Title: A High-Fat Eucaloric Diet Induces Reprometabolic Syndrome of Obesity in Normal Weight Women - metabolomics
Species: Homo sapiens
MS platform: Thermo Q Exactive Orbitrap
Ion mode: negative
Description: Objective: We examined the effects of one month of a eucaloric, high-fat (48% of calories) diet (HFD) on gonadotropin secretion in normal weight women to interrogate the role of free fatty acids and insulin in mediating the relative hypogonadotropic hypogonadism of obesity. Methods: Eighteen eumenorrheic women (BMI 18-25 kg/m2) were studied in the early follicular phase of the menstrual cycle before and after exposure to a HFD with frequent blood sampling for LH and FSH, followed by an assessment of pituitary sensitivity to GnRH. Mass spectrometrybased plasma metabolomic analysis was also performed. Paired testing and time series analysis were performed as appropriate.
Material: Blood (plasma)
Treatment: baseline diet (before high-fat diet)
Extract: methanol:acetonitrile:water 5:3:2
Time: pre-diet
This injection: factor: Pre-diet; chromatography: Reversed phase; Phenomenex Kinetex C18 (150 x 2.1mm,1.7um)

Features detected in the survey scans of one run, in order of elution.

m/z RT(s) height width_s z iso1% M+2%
436.989 112 1.7e5 3 - - -
143.070 112 1.5e5 23 - - -
184.915 112 1.5e5 9 - - -
329.047 112 1.5e5 5 - - -
276.059 112 1.3e5 2 - - -
303.073 112 8.3e4 5 - - -
361.063 112 8.1e4 6 - - -
282.084 112 8.0e4 4 - - -
192.911 112 7.8e4 6 - - -
571.096 112 6.9e4 3 - - -
205.035 112 6.9e4 3 - - -
465.124 112 6.4e4 3 - - -
397.076 112 6.2e4 3 - - -
225.223 112 6.2e4 4 - - -
131.070 112 5.5e4 24 - - -
445.010 112 5.1e4 2 - - -
73.028 112 3.0e5 29 - - -
343.140 112 2.8e5 2 - - -
521.119 112 1.9e5 3 1 38 -
381.103 112 1.6e5 4 - - -
357.156 112 1.6e5 2 - - -
174.055 112 1.5e5 3 - - -
162.019 112 1.4e5 4 - - -
209.085 112 1.3e5 4 - - -
263.132 112 1.0e5 4 - - -
369.045 112 8.4e4 4 - - -
74.989 112 7.8e4 6 - - -
105.018 112 7.8e4 20 - - -
198.931 112 7.2e4 7 - - -
449.036 112 6.8e4 4 - - -
66.643 112 6.5e4 3 - - -
136.990 112 6.2e4 15 - - -
119.060 112 5.3e4 6 - - -
108.005 112 5.0e4 4 - - -
381.048 112 3.7e5 4 1 22 -
297.135 112 3.2e5 2 1 21 -
152.967 112 2.8e5 4 - - -
425.131 112 2.7e5 3 1 27 -
215.165 112 2.5e5 4 - - -
368.032 112 1.6e5 4 - - -
